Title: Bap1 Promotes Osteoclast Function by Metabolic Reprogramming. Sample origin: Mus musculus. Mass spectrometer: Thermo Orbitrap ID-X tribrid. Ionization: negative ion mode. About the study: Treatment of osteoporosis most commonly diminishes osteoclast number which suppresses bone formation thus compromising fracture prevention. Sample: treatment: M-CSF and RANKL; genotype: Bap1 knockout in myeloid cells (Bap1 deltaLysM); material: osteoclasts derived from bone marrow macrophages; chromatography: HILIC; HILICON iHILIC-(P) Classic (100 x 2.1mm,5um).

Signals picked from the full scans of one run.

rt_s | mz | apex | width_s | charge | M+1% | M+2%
522 | 87.009 | 1.4e4 | 11 | - | - | -
522 | 175.960 | 7.1e3 | 111 | - | - | -
522 | 548.868 | 5.7e3 | 67 | - | - | -
522 | 138.936 | 5.4e3 | 78 | - | - | -
522 | 272.934 | 2.3e3 | 40 | - | - | -
522 | 550.831 | 1.9e3 | 32 | - | - | -
522 | 236.920 | 1.6e3 | 34 | - | - | -
524 | 200.953 | 7.1e3 | 46 | - | - | -
524 | 392.877 | 4.7e3 | 98 | - | - | -
524 | 156.950 | 4.7e3 | 78 | - | - | -
524 | 256.947 | 3.8e3 | 101 | - | - | -
524 | 272.924 | 2.7e3 | 29 | - | - | -
524 | 621.575 | 2.0e3 | 10 | - | - | -
524 | 151.061 | 1.3e3 | 57 | - | - | -
524 | 230.914 | 1.3e3 | 32 | - | - | -
526 | 338.989 | 5.8e3 | 15 | - | - | -
526 | 358.906 | 2.7e3 | 71 | - | - | -
526 | 476.559 | 1.6e3 | 8 | - | - | -
528 | 96.960 | 3.6e4 | 76 | - | - | -
528 | 100.986 | 1.6e4 | 15 | - | - | -
528 | 572.811 | 1.9e3 | 65 | - | - | -
528 | 724.825 | 1.6e3 | 21 | - | - | -
528 | 642.067 | 1.4e3 | 10 | - | - | -
530 | 86.975 | 8.7e3 | 13 | - | - | -
530 | 497.055 | 2.5e3 | 10 | - | - | -
530 | 127.040 | 2.3e3 | 32 | - | - | -
530 | 216.934 | 2.0e3 | 61 | - | - | -
530 | 215.938 | 1.8e3 | 63 | - | - | -
532 | 112.052 | 2.3e4 | 17 | - | - | -
532 | 248.974 | 1.8e3 | 15 | - | - | -
534 | 353.030 | 1.5e4 | 13 | - | - | -
534 | 126.905 | 8.1e3 | 8 | - | - | -
534 | 641.578 | 1.8e3 | 11 | - | - | -
538 | 130.087 | 1.7e4 | 13 | - | - | -
538 | 326.845 | 4.2e3 | 21 | 2 | 52 | -
538 | 289.010 | 3.6e3 | 10 | - | - | -
538 | 527.078 | 2.4e3 | 11 | - | - | -
538 | 218.031 | 2.2e3 | 6 | - | - | -
538 | 601.005 | 2.1e3 | 10 | - | - | -
538 | 402.995 | 2.1e3 | 8 | - | - | -
538 | 592.832 | 1.6e3 | 44 | - | - | -
540 | 352.046 | 3.0e4 | 10 | 1 | 9 | 4
540 | 116.929 | 2.0e4 | 23 | - | - | -
540 | 123.902 | 1.6e4 | 21 | - | - | -
540 | 219.992 | 9.2e3 | 11 | - | - | -
540 | 91.040 | 9.2e3 | 38 | - | - | -
540 | 308.056 | 4.9e3 | 10 | - | - | -
540 | 172.063 | 1.3e3 | 40 | - | - | -
541 | 91.030 | 1.3e4 | 21 | - | - | -
541 | 87.009 | 1.2e4 | 11 | - | - | -
541 | 327.844 | 1.6e3 | 32 | - | - | -
541 | 122.968 | 1.2e3 | 50 | - | - | -
541 | 232.925 | 1.2e3 | 15 | - | - | -
543 | 370.056 | 8.4e3 | 10 | - | - | -
543 | 497.067 | 3.1e3 | 10 | - | - | -
543 | 101.061 | 2.7e3 | 71 | - | - | -
543 | 398.076 | 2.0e3 | 10 | - | - | -
543 | 296.882 | 1.7e3 | 34 | - | - | -
543 | 165.041 | 1.4e3 | 48 | - | - | -
543 | 374.866 | 1.2e3 | 65 | - | - | -
545 | 274.882 | 5.9e3 | 59 | - | - | -
545 | 326.846 | 5.3e3 | 40 | - | - | -
545 | 99.926 | 4.1e3 | 117 | - | - | -
545 | 305.876 | 1.5e3 | 29 | - | - | -
547 | 194.906 | 2.2e4 | 23 | - | - | -
547 | 116.928 | 2.1e4 | 23 | - | - | -
547 | 100.986 | 1.9e4 | 8 | - | - | -
547 | 112.937 | 4.6e3 | 15 | - | - | -
547 | 612.760 | 2.0e3 | 17 | - | - | -
547 | 207.015 | 1.9e3 | 29 | - | - | -
547 | 326.348 | 1.8e3 | 17 | - | - | -
547 | 128.072 | 1.6e3 | 72 | - | - | -
547 | 255.225 | 1.4e3 | 11 | - | - | -
547 | 143.916 | 1.2e3 | 29 | - | - | -
549 | 99.020 | 2.0e4 | 8 | - | - | -
551 | 89.025 | 2.5e4 | 13 | - | - | -
551 | 116.928 | 1.9e4 | 6 | - | - | -
551 | 97.041 | 7.1e3 | 11 | - | - | -
551 | 572.815 | 1.7e3 | 17 | - | - | -
551 | 217.893 | 1.2e3 | 17 | - | - | -
553 | 194.906 | 2.2e4 | 21 | - | - | -
553 | 121.041 | 1.8e4 | 44 | - | - | -
553 | 101.024 | 1.1e4 | 11 | 1 | 7 | -
553 | 87.004 | 2.8e3 | 142 | - | - | -
553 | 404.095 | 2.1e3 | 8 | - | - | -
553 | 316.860 | 1.5e3 | 25 | - | - | -
553 | 238.109 | 1.2e3 | 65 | - | - | -
555 | 93.010 | 3.6e4 | 97 | - | - | -
555 | 116.035 | 1.3e4 | 13 | - | - | -
555 | 116.072 | 1.0e4 | 109 | - | - | -
555 | 126.905 | 9.0e3 | 23 | - | - | -
555 | 570.849 | 3.2e3 | 50 | - | - | -
555 | 201.136 | 1.9e3 | 12 | - | - | -
555 | 174.938 | 1.2e3 | 52 | - | - | -
557 | 123.902 | 1.7e4 | 25 | - | - | -
557 | 174.988 | 4.0e3 | 10 | - | - | -
557 | 93.019 | 3.8e3 | 27 | - | - | -
557 | 144.057 | 1.6e3 | 165 | - | - | -
557 | 403.832 | 1.4e3 | 71 | - | - | -
557 | 140.986 | 1.1e3 | 54 | - | - | -
559 | 91.030 | 1.7e4 | 21 | - | - | -
559 | 121.041 | 1.6e4 | 8 | - | - | -
559 | 91.040 | 9.0e3 | 8 | - | - | -
559 | 78.959 | 8.1e3 | 8 | - | - | -
559 | 209.009 | 2.1e3 | 11 | - | - | -
559 | 435.046 | 1.6e3 | 8 | - | - | -
561 | 78.959 | 7.5e3 | 25 | - | - | -
561 | 170.997 | 3.8e3 | 109 | - | - | -
561 | 173.082 | 2.5e3 | 202 | - | - | -
561 | 235.923 | 2.4e3 | 113 | - | - | -
561 | 326.845 | 2.3e3 | 21 | - | - | -
561 | 661.581 | 1.4e3 | 13 | - | - | -
561 | 176.936 | 1.1e3 | 19 | - | - | -
563 | 312.901 | 4.0e3 | 105 | - | - | -
563 | 330.911 | 3.7e3 | 77 | - | - | -
563 | 294.890 | 3.5e3 | 42 | - | - | -
563 | 630.063 | 3.1e3 | 8 | - | - | -
564 | 105.936 | 8.8e3 | 215 | - | - | -
564 | 252.934 | 8.7e3 | 123 | - | - | -
564 | 270.926 | 2.1e3 | 44 | - | - | -
564 | 356.908 | 1.7e3 | 65 | - | - | -
564 | 325.184 | 1.3e3 | 34 | - | - | -
564 | 154.942 | 1.1e3 | 33 | - | - | -
564 | 255.018 | 1.1e3 | 10 | - | - | -
566 | 101.024 | 1.2e4 | 11 | - | - | -
566 | 96.977 | 5.9e3 | 25 | - | - | -
566 | 93.019 | 3.3e3 | 10 | - | - | -
566 | 228.205 | 1.5e3 | 96 | - | - | -
566 | 255.241 | 1.3e3 | 25 | - | - | -
566 | 390.878 | 1.3e3 | 23 | - | - | -
568 | 112.052 | 2.2e4 | 13 | - | - | -
568 | 414.859 | 2.9e3 | 27 | - | - | -
568 | 223.987 | 1.3e3 | 8 | - | - | -
568 | 94.001 | 1.2e3 | 48 | - | - | -
570 | 121.041 | 1.7e4 | 25 | - | - | -
572 | 156.030 | 1.8e3 | 52 | - | - | -
576 | 130.087 | 1.9e4 | 40 | - | - | -
576 | 91.030 | 1.5e4 | 12 | - | - | -
576 | 152.002 | 3.4e3 | 21 | - | - | -
576 | 237.908 | 2.1e3 | 12 | - | - | -
576 | 294.916 | 1.6e3 | 44 | - | - | -
576 | 308.099 | 1.6e3 | 33 | - | - | -
576 | 104.025 | 1.3e3 | 118 | - | - | -
576 | 147.056 | 1.1e3 | 54 | - | - | -
578 | 194.906 | 2.3e4 | 25 | - | - | -
578 | 174.961 | 5.0e3 | 110 | - | - | -
578 | 156.950 | 3.6e3 | 79 | - | - | -
578 | 132.030 | 2.5e3 | 31 | - | - | -
578 | 278.930 | 1.5e3 | 171 | - | - | -
578 | 148.044 | 1.1e3 | 27 | - | - | -
582 | 86.975 | 9.0e3 | 25 | - | - | -
582 | 232.925 | 1.7e3 | 38 | - | - | -
584 | 236.931 | 2.4e3 | 63 | - | - | -
584 | 213.150 | 1.6e3 | 25 | - | - | -
584 | 151.040 | 1.5e3 | 209 | - | - | -
584 | 188.939 | 1.5e3 | 40 | - | - | -
584 | 594.794 | 1.5e3 | 50 | - | - | -
584 | 614.812 | 1.2e3 | 36 | - | - | -
586 | 130.087 | 2.0e4 | 13 | - | - | -
586 | 144.975 | 1.3e4 | 150 | - | - | -
586 | 126.905 | 1.0e4 | 31 | - | - | -
586 | 78.959 | 7.2e3 | 36 | - | - | -
586 | 124.007 | 6.7e3 | 21 | - | - | -
586 | 114.936 | 4.9e3 | 23 | - | - | -
586 | 174.041 | 2.1e3 | 56 | - | - | -
586 | 327.342 | 1.5e3 | 23 | - | - | -
586 | 230.914 | 1.4e3 | 44 | - | - | -
586 | 108.020 | 1.4e3 | 200 | - | - | -
586 | 241.003 | 1.3e3 | 19 | - | - | -
586 | 326.865 | 1.1e3 | 17 | - | - | -
586 | 328.838 | 1.1e3 | 19 | - | - | -
587 | 101.024 | 1.4e4 | 21 | - | - | -
587 | 94.013 | 2.2e3 | 62 | - | - | -
587 | 103.004 | 1.3e3 | 113 | - | - | -
589 | 86.975 | 7.4e3 | 19 | - | - | -
589 | 320.062 | 2.4e3 | 15 | - | - | -
589 | 178.915 | 2.2e3 | 17 | - | - | -
591 | 123.902 | 1.9e4 | 27 | - | - | -
591 | 134.047 | 1.8e4 | 130 | - | - | -
591 | 91.030 | 1.4e4 | 27 | 1 | 8 | -
591 | 196.976 | 5.2e3 | 10 | - | - | -
591 | 212.913 | 4.0e3 | 79 | - | - | -
591 | 570.848 | 3.2e3 | 38 | - | - | -
591 | 269.249 | 3.2e3 | 62 | - | - | -
591 | 135.945 | 2.7e3 | 23 | - | - | -
591 | 358.906 | 2.4e3 | 42 | - | - | -
591 | 358.838 | 2.0e3 | 19 | - | - | -
591 | 280.921 | 1.7e3 | 40 | - | - | -
591 | 278.888 | 1.5e3 | 31 | - | - | -
591 | 153.067 | 1.5e3 | 46 | - | - | -
591 | 388.876 | 1.3e3 | 38 | - | - | -
591 | 186.114 | 1.3e3 | 63 | - | - | -
591 | 326.842 | 1.3e3 | 10 | - | - | -
591 | 274.887 | 1.2e3 | 79 | - | - | -
591 | 270.102 | 1.2e3 | 81 | - | - | -
591 | 67.030 | 1.2e3 | 50 | - | - | -
591 | 141.092 | 1.1e3 | 23 | - | - | -
593 | 101.024 | 1.3e4 | 15 | - | - | -
593 | 327.840 | 6.9e3 | 29 | 2 | 26 | -
593 | 144.045 | 2.5e3 | 107 | - | - | -
